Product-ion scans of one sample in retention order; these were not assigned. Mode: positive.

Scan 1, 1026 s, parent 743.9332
strong (>30%): 463.2677 464.2699
medium (5-30%): 355.2300 465.2332
weak (<5%): 356.2007

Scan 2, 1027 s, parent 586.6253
strong (>30%): 474.2848 530.3011 531.3071
medium (5-30%): 177.0630 281.2504 283.2765 371.0934 372.2415 425.3460 475.3116 551.3323 558.3914 568.2910 569.3682 570.3015
weak (<5%): 255.2064 568.0166 569.0569

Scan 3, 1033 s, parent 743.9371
strong (>30%): 463.2590
medium (5-30%): 355.2092 464.2599
weak (<5%): 356.2057 411.3366 465.2889

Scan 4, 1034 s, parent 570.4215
strong (>30%): 371.2026 553.3120
medium (5-30%): 177.1150 221.0658 283.1484 327.2082 372.1630 552.3386 554.3420
weak (<5%): 264.9183 284.2343 315.1750 316.0663 523.3871 551.3008 552.5797 560.6665 560.8566

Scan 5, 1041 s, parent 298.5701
strong (>30%): 109.0155 133.0820 171.0840 223.9919 270.2093 281.3369 281.9904
medium (5-30%): 153.0150 165.0221 186.9905 199.0515 235.1183 251.0823 255.2719 271.3038 279.0847 280.1467 281.0220

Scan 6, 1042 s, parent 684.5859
strong (>30%): 429.0164
medium (5-30%): 268.9748 355.0450 356.0454 358.9566 430.0462 431.0056
weak (<5%): 324.9515 326.9018 360.0464 360.3759 360.9410 374.7098 375.1035 418.2441

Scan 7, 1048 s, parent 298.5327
strong (>30%): 133.0532 159.1206 180.2094 239.1782 250.7238 251.2116 254.7714 265.1147 278.9595 280.1841 280.9906
medium (5-30%): 175.2076 177.1448 195.1104 199.1412 261.0534 279.8958 282.2380

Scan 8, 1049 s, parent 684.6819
strong (>30%): 429.0433 430.0329
medium (5-30%): 355.0853 356.0465 431.0467
weak (<5%): 268.9480 284.9800 324.9529 326.9614 357.0548 358.9603 359.9685 360.3085 374.9532 375.7632 376.0246 428.5250 668.4285

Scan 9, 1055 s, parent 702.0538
strong (>30%): 233.1475 291.1135 309.2874 315.3335 386.9008 425.2662 445.2983 447.3877 476.6842 502.1700 511.5013 588.3206 589.3508 614.4039 656.3995 674.2887 683.4014 685.4889

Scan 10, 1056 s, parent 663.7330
strong (>30%): 551.3046 552.2639 607.3400
medium (5-30%): 495.2362 496.2498 543.3377 553.2327 608.3116
weak (<5%): 227.2020 269.2817 336.1404 405.1802 449.1991 489.3787 490.3379 497.1976 549.1633 609.3458

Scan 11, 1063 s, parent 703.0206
strong (>30%): 233.1766 503.1837 689.6257 701.4646
medium (5-30%): 291.0551 297.2025 309.2688 407.1518 448.4421 504.2468 573.7758 670.4634 670.8224 674.5261 684.4221 685.3386 685.8984 690.1038

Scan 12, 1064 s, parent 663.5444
strong (>30%): 551.2967 607.3474
medium (5-30%): 495.2794 496.2691 543.1744 552.2865 608.3250 643.5319
weak (<5%): 271.2637 283.2213 489.3064 531.3305 552.6578 553.2281 609.4290 630.7721 635.2722 643.9258

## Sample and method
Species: Fungi
Acquired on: amaZon X
Preparation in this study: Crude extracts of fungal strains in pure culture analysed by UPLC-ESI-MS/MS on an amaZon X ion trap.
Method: UPLC-ESI-MS/MS, amaZon X
Setting: root endosphere isolate
Material: crude extract of pure fungal culture
Dataset: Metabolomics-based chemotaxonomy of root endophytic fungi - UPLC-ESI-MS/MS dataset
